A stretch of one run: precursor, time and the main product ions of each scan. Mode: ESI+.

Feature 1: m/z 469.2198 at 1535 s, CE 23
469.2210 | 999; 265.9711 | 302; 214.9282 | 359; 202.0895 | 625; 127.9353 | 333

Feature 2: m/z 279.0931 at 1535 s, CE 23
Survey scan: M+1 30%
279.0932 | 999; 264.0493 | 56; 228.9640 | 63; 200.9173 | 61; 137.9969 | 50; 77.9850 | 58

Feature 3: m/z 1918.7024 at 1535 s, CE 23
1144.1537 | 410; 946.3262 | 336; 567.0534 | 285; 228.9598 | 999; 167.8910 | 267

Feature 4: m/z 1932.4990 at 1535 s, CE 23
1499.6740 | 912; 691.2805 | 894; 458.3838 | 947; 448.5602 | 953; 418.8317 | 863; 291.8487 | 999;
253.6890 | 980; 245.0767 | 888; 183.5556 | 916; 155.1314 | 927

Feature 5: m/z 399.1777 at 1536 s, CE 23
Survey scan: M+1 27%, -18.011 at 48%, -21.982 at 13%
399.1776 | 999; 261.2121 | 26; 228.9643 | 28; 100.0023 | 25

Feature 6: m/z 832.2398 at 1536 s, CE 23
429.0902 | 156; 415.0367 | 228; 359.0303 | 126; 355.0698 | 999; 299.0620 | 279; 281.0510 | 231;
239.0953 | 147; 228.9662 | 120; 221.0849 | 163; 202.0894 | 133

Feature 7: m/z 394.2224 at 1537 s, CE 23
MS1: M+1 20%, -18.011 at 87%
240.2917 | 533; 239.5772 | 445; 202.0894 | 999; 126.7591 | 501; 121.4954 | 457; 119.4331 | 503;
117.7251 | 480; 96.2585 | 404; 84.7644 | 486; 70.6904 | 464

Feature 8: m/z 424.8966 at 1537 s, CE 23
271.9076 | 628; 250.0635 | 568; 228.9624 | 612; 202.0894 | 999; 106.1427 | 581

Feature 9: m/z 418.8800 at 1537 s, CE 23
392.1449 | 922; 337.9448 | 958; 283.3231 | 924; 73.9621 | 999

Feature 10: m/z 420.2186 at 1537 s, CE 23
202.0893 | 999; 112.9021 | 536; 107.9382 | 561; 104.8641 | 527; 97.1084 | 661; 88.8887 | 553

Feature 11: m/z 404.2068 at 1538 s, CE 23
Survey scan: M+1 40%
220.5253 | 441; 202.0659 | 999; 143.3679 | 554; 135.5570 | 504; 131.3438 | 491; 129.2136 | 460;
107.8907 | 464; 83.5047 | 475; 62.0569 | 425; 51.5807 | 460

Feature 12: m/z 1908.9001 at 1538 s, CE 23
1148.2198 | 438; 746.8332 | 596; 555.8403 | 419; 483.5100 | 482; 387.3645 | 494; 233.9916 | 415;
228.9641 | 999; 202.0893 | 659; 173.5809 | 431; 168.0891 | 460

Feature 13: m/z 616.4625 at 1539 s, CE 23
530.4718 | 318; 513.4110 | 277; 447.9193 | 358; 424.6530 | 317; 418.0508 | 283; 228.9741 | 616;
228.9586 | 999; 202.0894 | 571; 125.1006 | 310; 119.1460 | 291

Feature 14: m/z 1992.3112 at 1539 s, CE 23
1089.5607 | 283; 878.7103 | 254; 824.8113 | 289; 370.7657 | 279; 342.5141 | 252; 336.5506 | 265;
272.5297 | 262; 270.6261 | 278; 228.9622 | 999; 202.0893 | 422

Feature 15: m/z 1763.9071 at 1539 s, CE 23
888.2756 | 878; 246.2040 | 822; 207.3218 | 834; 189.4383 | 999

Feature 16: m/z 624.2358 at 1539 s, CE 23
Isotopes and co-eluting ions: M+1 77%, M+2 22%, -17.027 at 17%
410.1889 | 744; 348.3378 | 999; 270.9828 | 828; 261.7994 | 752; 241.1143 | 763; 180.0946 | 843;
173.8202 | 796; 115.1351 | 821; 83.0233 | 866; 68.9578 | 820

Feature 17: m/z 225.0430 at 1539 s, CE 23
225.0431 | 999; 158.9500 | 353; 104.9758 | 326; 50.0545 | 341

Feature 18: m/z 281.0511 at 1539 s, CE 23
281.0507 | 999; 193.1153 | 302; 188.9600 | 353; 50.0674 | 269

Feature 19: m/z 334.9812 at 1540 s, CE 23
300.6899 | 933; 256.9894 | 728; 250.1208 | 727; 213.0328 | 788; 205.0231 | 999; 184.1951 | 918;
173.1483 | 736; 161.8701 | 756; 88.9784 | 849; 87.1073 | 763

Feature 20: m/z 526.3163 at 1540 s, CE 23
342.2972 | 434; 331.8964 | 550; 202.0895 | 999; 102.0501 | 446; 98.0439 | 435; 75.9914 | 510

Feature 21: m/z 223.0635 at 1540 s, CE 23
223.0643 | 999; 50.9035 | 148

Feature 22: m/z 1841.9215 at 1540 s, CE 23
1682.7046 | 999; 1014.2605 | 649; 734.9329 | 689; 345.4276 | 678; 279.6115 | 599

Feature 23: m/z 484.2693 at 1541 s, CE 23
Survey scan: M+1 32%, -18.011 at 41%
484.2749 | 999; 422.1970 | 247; 410.3735 | 242; 294.8181 | 222; 228.9693 | 284; 211.8260 | 236;
153.8544 | 277; 84.0616 | 241

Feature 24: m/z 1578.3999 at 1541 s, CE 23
924.7652 | 817; 712.4608 | 999; 554.5618 | 780; 483.5419 | 797; 337.4974 | 806; 326.6326 | 863;
167.8547 | 713; 167.2894 | 748; 161.2181 | 781

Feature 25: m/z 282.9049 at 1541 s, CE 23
243.7817 | 953; 201.0519 | 860; 196.8751 | 962; 111.0275 | 999; 91.9912 | 861

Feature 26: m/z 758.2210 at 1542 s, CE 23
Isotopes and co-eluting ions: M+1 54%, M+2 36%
503.1075 | 545; 429.0885 | 662; 415.0367 | 353; 359.0284 | 348; 355.0696 | 474; 341.0189 | 153;
299.0615 | 999; 281.0512 | 384; 239.0953 | 179; 221.0849 | 179

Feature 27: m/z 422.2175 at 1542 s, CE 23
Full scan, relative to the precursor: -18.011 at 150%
402.9374 | 999; 206.8605 | 839; 139.9547 | 985; 55.8990 | 753

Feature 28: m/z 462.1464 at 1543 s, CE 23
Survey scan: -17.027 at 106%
318.0042 | 209; 281.0936 | 215; 228.9662 | 999; 213.9025 | 215; 64.0747 | 184; 57.9426 | 201;
51.9073 | 198

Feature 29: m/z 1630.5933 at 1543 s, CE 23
1377.1805 | 677; 1110.7815 | 588; 945.2444 | 675; 626.2217 | 500; 527.5529 | 497; 393.5688 | 523;
236.2278 | 535; 202.0894 | 999; 198.6068 | 551; 167.5130 | 488

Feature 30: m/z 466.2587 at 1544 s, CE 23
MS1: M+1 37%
311.7200 | 615; 279.8770 | 745; 228.9658 | 999; 199.9917 | 553; 149.0092 | 558; 144.1258 | 537;
73.1001 | 616; 64.9523 | 547

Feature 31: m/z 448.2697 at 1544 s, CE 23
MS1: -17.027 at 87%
296.7943 | 862; 265.1565 | 984; 228.9657 | 999; 189.8439 | 868; 86.0931 | 913

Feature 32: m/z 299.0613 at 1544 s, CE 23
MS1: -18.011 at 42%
229.9297 | 855; 225.1272 | 999; 131.9067 | 941; 123.0182 | 921; 59.0081 | 832

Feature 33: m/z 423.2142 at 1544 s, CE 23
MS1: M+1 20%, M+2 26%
423.2135 | 999; 296.0997 | 72; 293.8842 | 70; 233.2902 | 71; 204.2313 | 70; 100.9689 | 83;
72.9599 | 71

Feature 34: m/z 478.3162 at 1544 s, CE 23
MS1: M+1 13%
200.6556 | 784; 171.4950 | 783; 157.8589 | 802; 128.2064 | 846; 99.7289 | 848; 89.9756 | 999;
76.7028 | 809; 54.4504 | 839; 54.4345 | 803; 54.3904 | 825

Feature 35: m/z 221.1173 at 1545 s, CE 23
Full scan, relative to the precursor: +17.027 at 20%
221.1172 | 999; 187.8128 | 39; 122.1311 | 43; 90.9768 | 150

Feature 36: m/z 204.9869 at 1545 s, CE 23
204.9867 | 999; 84.9596 | 98

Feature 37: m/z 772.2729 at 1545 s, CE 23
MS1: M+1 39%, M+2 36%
636.8788 | 207; 617.5955 | 190; 452.7741 | 175; 202.0776 | 999; 137.8472 | 149; 111.0575 | 155;
101.0419 | 166

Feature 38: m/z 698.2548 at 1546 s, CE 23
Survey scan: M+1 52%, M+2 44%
604.9625 | 149; 392.1435 | 156; 351.2633 | 151; 295.1026 | 247; 239.0962 | 209; 202.0776 | 999;
125.8934 | 173; 119.9380 | 153; 117.9042 | 165; 80.9479 | 166

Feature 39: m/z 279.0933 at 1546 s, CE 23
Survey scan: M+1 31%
279.0935 | 999; 273.3604 | 84; 202.0785 | 280; 193.6119 | 55; 60.0991 | 57

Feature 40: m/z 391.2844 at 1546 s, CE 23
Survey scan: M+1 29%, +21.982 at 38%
388.2845 | 192; 240.6721 | 193; 230.4404 | 210; 202.0776 | 999; 150.3636 | 181; 111.1942 | 185;
98.4904 | 189; 69.4090 | 230; 64.6734 | 184; 59.8793 | 192

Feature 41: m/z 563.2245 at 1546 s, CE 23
553.8300 | 160; 475.0074 | 156; 332.0297 | 139; 323.9943 | 150; 204.0489 | 158; 202.0780 | 999;
166.8898 | 139; 88.0509 | 137; 84.8756 | 149

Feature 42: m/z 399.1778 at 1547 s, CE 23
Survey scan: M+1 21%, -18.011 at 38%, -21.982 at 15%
399.1779 | 999; 310.9075 | 22; 228.9656 | 24; 202.0781 | 108; 163.1077 | 20; 121.9186 | 20

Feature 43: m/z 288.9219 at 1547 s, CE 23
220.9351 | 306; 202.0777 | 999; 132.1084 | 158; 111.0916 | 166; 90.9768 | 226; 85.9855 | 160

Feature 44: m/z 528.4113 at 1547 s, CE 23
228.9710 | 693; 203.0811 | 199; 202.0778 | 999; 151.8791 | 159; 80.1121 | 165

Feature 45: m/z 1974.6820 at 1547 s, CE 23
1860.4597 | 204; 1565.8180 | 248; 1205.2913 | 188; 1174.6210 | 199; 849.2437 | 192; 591.9110 | 185;
291.8260 | 170; 270.4411 | 188; 253.1203 | 182; 202.0780 | 999

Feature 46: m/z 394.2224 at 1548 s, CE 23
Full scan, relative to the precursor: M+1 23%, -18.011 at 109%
307.8475 | 172; 228.9699 | 171; 203.0820 | 194; 202.0776 | 999; 123.0357 | 146; 119.1143 | 150;
103.9515 | 150; 103.1193 | 145; 95.1340 | 183; 76.9722 | 141

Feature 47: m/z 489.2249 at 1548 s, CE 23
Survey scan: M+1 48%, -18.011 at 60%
489.2256 | 999; 445.9916 | 49; 228.9699 | 205; 203.0836 | 51; 203.0612 | 51; 202.0776 | 356;
88.9780 | 65; 83.0321 | 57; 82.8681 | 50; 67.9306 | 59

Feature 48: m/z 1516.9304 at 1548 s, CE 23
970.1310 | 179; 968.6197 | 172; 561.9397 | 181; 383.3837 | 168; 309.4823 | 143; 202.0778 | 999;
161.4037 | 140; 157.4977 | 141

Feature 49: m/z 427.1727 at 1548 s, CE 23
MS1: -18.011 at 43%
427.1723 | 999; 293.3170 | 158; 279.2926 | 158; 202.0774 | 870; 99.8906 | 174; 87.9498 | 141

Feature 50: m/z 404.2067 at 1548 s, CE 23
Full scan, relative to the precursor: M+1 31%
238.8469 | 814; 156.8873 | 999; 129.0484 | 984; 108.1387 | 900; 105.8654 | 939; 85.9333 | 822;
85.9129 | 895; 65.9971 | 874; 62.9682 | 904

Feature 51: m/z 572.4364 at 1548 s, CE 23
517.4662 | 453; 308.3401 | 459; 292.8498 | 410; 228.9687 | 525; 216.9133 | 389; 202.0659 | 999;
193.2153 | 485; 83.0912 | 405

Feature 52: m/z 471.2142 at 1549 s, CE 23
471.2140 | 999; 448.1769 | 115; 214.0164 | 101; 183.0341 | 113; 126.0807 | 121; 78.0297 | 112;
69.8989 | 125

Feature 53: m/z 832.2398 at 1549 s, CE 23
429.0891 | 259; 415.0381 | 214; 359.0276 | 161; 355.0698 | 999; 299.0619 | 343; 281.0511 | 119;
239.0958 | 148; 234.8292 | 98; 221.0847 | 171; 181.9583 | 97

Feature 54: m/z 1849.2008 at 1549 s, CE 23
1496.6608 | 999; 752.4290 | 798; 688.8714 | 811; 566.9894 | 775; 403.4362 | 792; 381.1248 | 863;
291.2754 | 883; 266.0216 | 800; 228.4697 | 814; 155.6674 | 785

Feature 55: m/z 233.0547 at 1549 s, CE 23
233.0543 | 999; 171.0560 | 137; 60.0287 | 131

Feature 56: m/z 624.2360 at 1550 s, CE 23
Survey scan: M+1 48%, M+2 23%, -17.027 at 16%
469.3969 | 999; 404.2823 | 919; 346.9284 | 836; 314.0055 | 817; 267.7747 | 858; 111.1229 | 783;
89.8977 | 829; 73.0501 | 728

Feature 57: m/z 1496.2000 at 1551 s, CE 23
1392.6862 | 850; 908.9932 | 871; 631.7623 | 776; 382.8120 | 795; 368.8868 | 900; 268.2226 | 785;
237.1615 | 806; 237.0226 | 724; 228.9646 | 999

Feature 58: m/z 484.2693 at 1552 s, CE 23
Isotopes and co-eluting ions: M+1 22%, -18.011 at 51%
484.2756 | 999; 404.7955 | 279; 353.2767 | 311; 280.7047 | 270; 204.8762 | 256; 194.2375 | 263;
133.8825 | 266; 74.0122 | 283

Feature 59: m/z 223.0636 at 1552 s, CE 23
223.0631 | 999; 207.0323 | 260; 202.0895 | 347; 75.8855 | 169; 70.0955 | 171

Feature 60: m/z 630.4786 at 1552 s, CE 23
610.4039 | 653; 533.3759 | 692; 300.0079 | 664; 256.7303 | 585; 202.0895 | 999; 102.8914 | 537

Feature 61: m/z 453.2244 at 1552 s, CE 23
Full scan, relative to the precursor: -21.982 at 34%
453.2241 | 999; 309.4454 | 162; 120.2998 | 153; 107.3088 | 155; 91.3519 | 184; 73.6245 | 152;
61.2099 | 148; 56.1513 | 167

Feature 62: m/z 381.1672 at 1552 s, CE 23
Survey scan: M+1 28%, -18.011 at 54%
381.1673 | 999; 180.8703 | 51; 103.8686 | 56; 60.9203 | 55

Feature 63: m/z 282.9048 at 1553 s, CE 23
253.2956 | 597; 230.9261 | 535; 228.9672 | 999; 212.9891 | 537; 207.2146 | 523; 173.9135 | 509;
99.0393 | 597

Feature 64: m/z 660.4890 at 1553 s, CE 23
603.1335 | 262; 302.1855 | 275; 254.2735 | 276; 251.7795 | 278; 244.2530 | 310; 239.0758 | 261;
228.9684 | 999

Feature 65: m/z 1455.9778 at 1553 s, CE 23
903.2278 | 644; 608.5214 | 594; 365.3276 | 561; 333.1907 | 544; 202.0892 | 999

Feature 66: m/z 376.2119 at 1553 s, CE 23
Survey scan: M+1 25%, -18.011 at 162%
256.7119 | 615; 202.0895 | 999; 192.1975 | 516; 135.0725 | 590; 86.0388 | 490; 58.0119 | 571

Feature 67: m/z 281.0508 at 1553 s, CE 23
281.0512 | 999; 237.2710 | 314; 228.9636 | 520; 102.1319 | 313; 66.9868 | 296

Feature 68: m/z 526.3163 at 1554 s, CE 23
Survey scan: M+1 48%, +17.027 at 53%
297.4102 | 979; 278.6174 | 959; 212.6018 | 852; 192.8017 | 941; 141.0733 | 909; 135.2049 | 935;
127.3180 | 883; 85.5417 | 777; 66.0520 | 999; 61.8835 | 886

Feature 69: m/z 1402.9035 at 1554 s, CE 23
1394.6886 | 314; 1243.9282 | 345; 1180.3453 | 339; 850.1191 | 338; 404.1034 | 305; 316.1428 | 326;
314.0977 | 342; 307.7719 | 309; 228.9716 | 999; 202.0894 | 668

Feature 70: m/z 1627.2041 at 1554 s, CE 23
1522.2042 | 839; 534.8126 | 813; 532.7794 | 864; 513.0067 | 796; 511.9825 | 763; 492.7831 | 797;
459.3154 | 999; 194.8423 | 831; 185.6982 | 678; 185.1243 | 826

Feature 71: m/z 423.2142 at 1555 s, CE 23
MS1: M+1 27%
423.2138 | 999; 366.9120 | 52; 228.9664 | 242; 202.0894 | 103; 90.0710 | 46

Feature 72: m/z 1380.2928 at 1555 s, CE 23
1292.0989 | 607; 1221.7357 | 606; 1187.8503 | 610; 846.0605 | 578; 528.5009 | 576; 373.4255 | 579;
230.7840 | 571; 216.1830 | 569; 202.0893 | 999; 155.8551 | 585

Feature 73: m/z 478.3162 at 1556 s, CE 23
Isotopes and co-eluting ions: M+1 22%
230.4246 | 999; 171.2700 | 959; 153.3464 | 870; 85.0596 | 813

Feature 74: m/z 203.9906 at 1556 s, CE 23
203.9905 | 999; 201.0698 | 227; 137.0951 | 220; 134.8550 | 188; 90.9795 | 204

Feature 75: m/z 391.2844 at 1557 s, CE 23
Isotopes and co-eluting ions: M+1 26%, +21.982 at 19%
70.9417 | 940; 68.8120 | 999

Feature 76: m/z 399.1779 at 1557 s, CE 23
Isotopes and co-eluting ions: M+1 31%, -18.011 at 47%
399.1773 | 999; 389.4243 | 21; 370.8247 | 23; 168.9746 | 21; 129.1511 | 23

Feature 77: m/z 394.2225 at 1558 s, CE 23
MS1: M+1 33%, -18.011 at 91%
256.9124 | 767; 228.9687 | 999; 224.2384 | 751; 221.9056 | 714; 151.1836 | 711; 112.9870 | 693;
88.9782 | 687

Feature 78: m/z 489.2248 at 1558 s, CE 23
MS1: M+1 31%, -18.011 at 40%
489.2248 | 999; 436.0114 | 50; 418.9960 | 55; 228.9653 | 73; 202.0895 | 100; 155.1427 | 52;
121.1094 | 50

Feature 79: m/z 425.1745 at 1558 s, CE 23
425.1740 | 999; 161.8267 | 238; 98.8536 | 243; 76.9680 | 241; 54.9019 | 273

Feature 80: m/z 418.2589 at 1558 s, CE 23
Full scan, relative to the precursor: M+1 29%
318.8053 | 999; 310.1425 | 891; 245.3015 | 960; 152.0360 | 847; 150.1933 | 839; 123.0350 | 858;
105.9951 | 900; 70.9523 | 985; 56.9233 | 799

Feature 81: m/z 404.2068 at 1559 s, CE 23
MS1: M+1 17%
324.9061 | 801; 228.9659 | 999; 201.1631 | 699; 151.1909 | 656; 74.0261 | 636

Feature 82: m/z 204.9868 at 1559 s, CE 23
204.9869 | 999; 202.0894 | 177; 123.1561 | 108; 90.9064 | 102; 88.9784 | 116; 87.0518 | 116;
86.9826 | 95; 72.9180 | 105

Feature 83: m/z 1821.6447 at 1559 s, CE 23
1588.0906 | 186; 796.8421 | 218; 565.5071 | 187; 405.2262 | 214; 338.8769 | 199; 338.1399 | 215;
309.9229 | 183; 296.0712 | 186; 228.9661 | 999; 206.1725 | 212

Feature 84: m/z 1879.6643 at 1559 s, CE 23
1468.7317 | 999; 1238.4503 | 907; 922.9058 | 824; 274.6950 | 740; 152.1309 | 806

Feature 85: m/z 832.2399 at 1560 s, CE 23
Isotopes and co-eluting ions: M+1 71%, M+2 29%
503.1078 | 126; 429.0903 | 128; 415.0358 | 169; 355.0698 | 999; 299.0620 | 176; 281.0517 | 189;
266.8889 | 89; 239.7509 | 92; 239.0953 | 232; 202.0894 | 171

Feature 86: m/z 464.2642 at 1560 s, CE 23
390.1972 | 540; 202.0895 | 999; 130.7781 | 501; 91.2773 | 558; 86.7808 | 607; 70.2458 | 574

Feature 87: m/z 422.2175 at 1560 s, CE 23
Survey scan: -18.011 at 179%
339.2555 | 999; 237.9606 | 862; 151.9079 | 975; 135.9662 | 986; 51.0160 | 891

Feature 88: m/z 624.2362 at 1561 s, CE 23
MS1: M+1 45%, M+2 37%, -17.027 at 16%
564.0265 | 852; 551.5460 | 890; 400.5182 | 848; 329.5962 | 999; 267.5619 | 887; 183.5891 | 958;
156.5359 | 863; 141.5000 | 843; 117.8859 | 846; 84.3212 | 990

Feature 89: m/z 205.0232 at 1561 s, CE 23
205.0233 | 999; 146.9519 | 92; 91.0671 | 73; 88.9781 | 257

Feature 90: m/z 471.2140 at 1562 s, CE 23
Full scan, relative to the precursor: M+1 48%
471.2155 | 999; 251.1375 | 172; 228.9664 | 174; 202.0781 | 764; 99.9928 | 167; 76.0444 | 199

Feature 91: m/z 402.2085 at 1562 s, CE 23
228.9667 | 388; 205.0150 | 171; 202.0780 | 999; 177.8241 | 186; 146.0825 | 163; 103.0986 | 144;
71.9593 | 163; 66.0313 | 160

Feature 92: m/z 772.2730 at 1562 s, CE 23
648.4866 | 256; 202.0779 | 999; 187.1403 | 215; 125.1089 | 207; 92.9096 | 213; 86.8645 | 217

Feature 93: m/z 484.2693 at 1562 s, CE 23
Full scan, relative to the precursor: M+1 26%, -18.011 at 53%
484.2747 | 985; 445.1496 | 212; 384.0523 | 189; 384.0195 | 217; 371.0384 | 196; 275.0100 | 196;
264.0336 | 187; 228.9639 | 226; 202.0775 | 999; 116.0437 | 190

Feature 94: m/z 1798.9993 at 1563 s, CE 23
1176.6229 | 200; 483.0721 | 255; 403.8020 | 179; 338.4247 | 206; 269.8281 | 180; 228.9696 | 252;
203.0822 | 189; 202.0783 | 999; 190.2595 | 176; 183.0269 | 199

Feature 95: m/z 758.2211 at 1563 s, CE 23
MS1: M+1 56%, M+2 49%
503.1078 | 478; 429.0886 | 695; 415.0368 | 469; 359.0283 | 318; 355.0709 | 461; 299.0618 | 999;
281.0519 | 282; 239.0956 | 268; 221.0850 | 184; 202.0782 | 218

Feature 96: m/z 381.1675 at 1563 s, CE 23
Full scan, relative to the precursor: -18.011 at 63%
381.1667 | 999; 320.0097 | 60; 235.0068 | 52; 232.1415 | 62

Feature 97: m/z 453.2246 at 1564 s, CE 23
453.2259 | 999; 383.0030 | 207; 233.2456 | 189; 165.9620 | 173; 98.0615 | 210; 87.0948 | 187

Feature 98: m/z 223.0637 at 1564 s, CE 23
223.0630 | 999; 209.0115 | 164; 189.9737 | 181

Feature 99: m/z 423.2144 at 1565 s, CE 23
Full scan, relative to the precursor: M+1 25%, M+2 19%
250.3107 | 657; 228.9631 | 999; 222.2519 | 792; 137.9818 | 659

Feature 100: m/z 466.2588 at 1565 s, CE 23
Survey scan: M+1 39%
406.9463 | 961; 303.1643 | 941; 238.0991 | 999; 92.0932 | 936; 89.0324 | 956

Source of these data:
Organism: Homo sapiens
Acquired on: Thermo Orbitrap Exploris 240
Time: 72 hours post infection
Strain: HFF-hTERT fibroblasts
Material: cultured fibroblast cells
Treatment: mock infection
Run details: infection status: Uninfected; chromatography: Reversed phase; Phenomenex Kinetex C18 (100 x 2.1mm,2.6um)
Data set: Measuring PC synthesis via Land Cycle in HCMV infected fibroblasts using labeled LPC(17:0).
